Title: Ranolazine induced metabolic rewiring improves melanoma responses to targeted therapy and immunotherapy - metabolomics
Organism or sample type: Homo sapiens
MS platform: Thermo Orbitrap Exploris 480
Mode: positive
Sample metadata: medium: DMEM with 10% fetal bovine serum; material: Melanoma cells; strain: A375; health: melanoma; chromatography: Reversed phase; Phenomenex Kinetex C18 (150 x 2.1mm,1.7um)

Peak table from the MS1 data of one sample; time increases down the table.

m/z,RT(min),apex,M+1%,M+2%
286.892,0.03,1.9e5,-,-
78.500,0.03,1.6e5,-,-
158.972,0.03,1.0e5,-,-
503.158,0.03,1.0e5,-,-
117.028,0.03,7.6e4,-,-
295.871,0.03,5.8e4,-,-
144.982,0.03,7.0e5,-,-
167.999,0.03,4.0e5,-,-
146.980,0.03,3.7e5,-,-
149.988,0.03,2.6e5,-,-
107.020,0.03,2.4e5,-,-
157.974,0.03,1.8e5,-,-
277.860,0.03,1.1e5,-,-
173.985,0.03,1.0e5,-,-
96.011,0.03,1.0e5,-,-
112.029,0.03,9.1e4,-,-
177.980,0.03,8.5e4,-,-
72.937,0.03,8.4e4,-,-
87.505,0.03,8.3e4,-,-
140.951,0.03,7.8e4,-,-
94.012,0.03,7.1e4,-,-
119.536,0.03,6.6e4,-,-
169.006,0.03,6.2e4,-,-
457.171,0.03,6.1e4,-,-
403.215,0.03,5.7e4,-,-
184.989,0.03,5.3e4,-,-
196.994,0.03,5.0e4,-,-
170.488,0.04,8.7e4,-,-
129.979,0.04,7.9e4,-,-
142.956,0.04,7.0e4,-,-
249.939,0.04,6.6e4,-,-
178.086,0.04,5.4e4,-,-
336.803,0.04,5.1e4,-,-
320.884,0.04,4.9e4,-,-
198.149,0.04,4.2e4,-,-
108.015,0.04,4.1e4,-,-
89.011,0.04,1.1e5,-,-
127.972,0.04,7.3e4,-,-
85.076,0.04,6.0e4,-,-
129.091,0.04,5.8e4,-,-
137.483,0.05,5.2e4,-,-
138.995,0.05,4.0e4,-,-
77.500,0.05,9.7e4,-,-
96.011,0.05,9.3e4,-,-
86.006,0.05,7.6e4,-,-
189.980,0.05,7.1e4,-,-
170.961,0.05,6.6e4,-,-
166.084,0.05,5.8e4,-,-
69.495,0.05,5.4e4,-,-
155.967,0.05,5.0e4,-,-
201.973,0.05,5.0e4,-,-
195.993,0.06,4.2e5,-,-
98.015,0.06,1.1e5,-,-
403.250,0.06,6.6e4,-,-
133.927,0.06,6.2e4,-,-
168.999,0.06,6.2e4,-,-
97.534,0.06,6.1e4,-,-
104.522,0.06,6.0e4,-,-
172.977,0.06,2.7e5,-,-
178.991,0.06,1.3e5,-,-
182.962,0.06,1.2e5,-,-
224.988,0.06,6.6e4,-,-
74.032,0.06,4.7e4,-,-
112.018,0.07,7.5e5,-,-
200.972,0.07,2.9e5,-,-
143.959,0.07,2.2e5,-,-
119.029,0.07,1.5e5,-,-
210.468,0.07,8.0e4,-,-
181.996,0.07,6.3e4,-,-
129.055,0.07,5.8e4,-,-
279.159,0.07,5.4e4,-,-
204.087,0.07,5.0e4,-,-
86.506,0.07,4.7e4,-,-
235.206,0.07,4.2e4,-,-
427.220,0.07,4.2e4,-,-
117.028,0.07,5.7e4,-,-
119.014,0.07,5.4e4,-,-
360.319,0.07,5.1e4,-,-
106.022,0.07,5.1e4,-,-
239.201,0.07,4.8e4,-,-
211.133,0.07,4.0e4,-,-
223.988,0.08,5.0e5,-,-
141.962,0.08,5.8e4,-,-
182.991,0.08,4.8e4,-,-
435.295,0.08,4.5e4,-,-
172.152,0.08,4.2e4,-,-
211.169,0.08,5.2e4,-,-
241.180,0.08,4.3e4,-,-
172.956,0.08,6.4e5,-,-
186.076,0.08,5.4e4,-,-
149.023,0.08,4.6e4,-,-
125.060,0.08,4.3e4,-,-
118.050,0.09,6.3e4,-,-
171.102,0.09,5.3e4,-,-
610.184,0.10,3.9e4,-,-
181.996,0.10,7.3e4,-,-
101.071,0.10,7.1e4,-,-
155.082,0.10,6.3e4,-,-
169.977,0.10,5.7e4,-,-
123.040,0.10,4.1e4,-,-
256.235,0.11,5.9e4,-,-
111.039,0.11,5.8e4,-,-
403.248,0.11,5.4e4,-,-
139.112,0.11,5.4e4,-,-
197.154,0.11,5.2e4,-,-
149.953,0.11,4.5e4,-,-
198.149,0.11,3.9e4,-,-
119.029,0.12,9.5e4,-,-
204.087,0.12,5.2e4,-,-
97.991,0.12,4.5e4,-,-
219.174,0.12,4.3e4,-,-
161.092,0.12,4.7e4,-,-
179.064,0.12,4.7e4,-,-
123.044,0.12,4.6e4,-,-
112.520,0.13,5.9e4,-,-
117.055,0.13,5.4e4,-,-
151.075,0.13,5.2e4,-,-
115.050,0.13,4.9e4,-,-
184.986,0.13,4.8e5,-,-
130.123,0.13,5.2e4,-,-
295.227,0.13,4.2e4,-,-
102.553,0.14,3.9e4,-,-
136.076,0.15,5.1e4,-,-
213.149,0.15,4.2e4,-,-
201.149,0.16,5.2e4,-,-
159.065,0.16,4.6e4,-,-
159.962,0.16,4.5e4,-,-
127.112,0.16,4.3e4,-,-
97.065,0.16,4.2e4,-,-
403.248,0.17,5.4e4,-,-
181.122,0.17,4.7e4,-,-
85.076,0.17,5.6e4,-,-
84.028,0.17,6.3e4,-,-
167.143,0.18,4.3e4,-,-
100.039,0.19,6.2e4,-,-
271.283,0.19,4.3e4,-,-
171.101,0.19,5.6e4,-,-
91.054,0.20,5.3e4,-,-
83.517,0.20,4.5e4,-,-
211.133,0.20,4.4e4,-,-
174.112,0.20,4.4e4,-,-
172.097,0.21,5.0e4,-,-
151.096,0.21,4.5e4,-,-
144.085,0.21,4.0e4,-,-
314.277,0.21,4.1e4,-,-
186.112,0.21,6.0e4,-,-
227.410,0.23,8.6e4,-,-
129.102,0.23,6.1e4,-,-
158.081,0.23,6.0e4,-,-
403.250,0.23,6.0e4,-,-
88.023,0.23,5.3e4,-,-
269.284,0.24,5.6e4,-,-
239.149,0.24,5.5e4,-,-
171.102,0.24,5.4e4,-,-
194.116,0.25,2.3e5,-,-
283.227,0.25,4.6e4,-,-
132.121,0.25,6.3e4,-,-
224.063,0.25,5.7e4,-,-
126.055,0.25,5.1e4,-,-
417.212,0.25,4.4e4,-,-
303.884,0.26,5.8e4,-,-
92.522,0.26,6.5e4,-,-
84.028,0.26,4.3e4,-,-
72.044,0.28,4.4e4,-,-
108.518,0.28,4.9e4,-,-
161.096,0.28,4.3e4,-,-
149.956,0.30,6.9e4,-,-
239.201,0.30,5.0e4,-,-
360.319,0.30,4.7e4,-,-
87.044,0.31,6.1e4,-,-
171.102,0.31,6.0e4,-,-
279.159,0.31,5.1e4,-,-
166.107,0.31,5.0e4,-,-
250.612,0.31,5.0e4,-,-
185.117,0.34,4.9e4,-,-
194.115,0.34,3.4e5,-,-
227.410,0.34,7.4e4,-,-
88.023,0.34,6.3e4,-,-
122.019,0.35,3.9e4,-,-
110.522,0.35,1.3e5,-,-
157.086,0.35,6.3e4,-,-
111.039,0.35,5.8e4,-,-
113.030,0.35,4.0e4,-,-
119.086,0.37,8.0e5,-,-
186.131,0.37,4.5e4,-,-
111.044,0.38,4.1e4,-,-
88.023,0.39,6.0e4,-,-
187.133,0.39,5.4e4,-,-
165.091,0.39,5.3e4,-,-
153.127,0.39,4.7e4,-,-
185.117,0.39,4.5e4,-,-
241.180,0.39,4.0e4,-,-
90.028,0.39,5.4e4,-,-
98.984,0.40,8.6e4,-,-
167.107,0.40,6.4e4,-,-
171.102,0.40,5.4e4,-,-
166.086,0.41,4.5e4,-,-
403.219,0.41,4.1e4,-,-
243.159,0.42,4.3e4,-,-
227.410,0.42,8.5e4,-,-
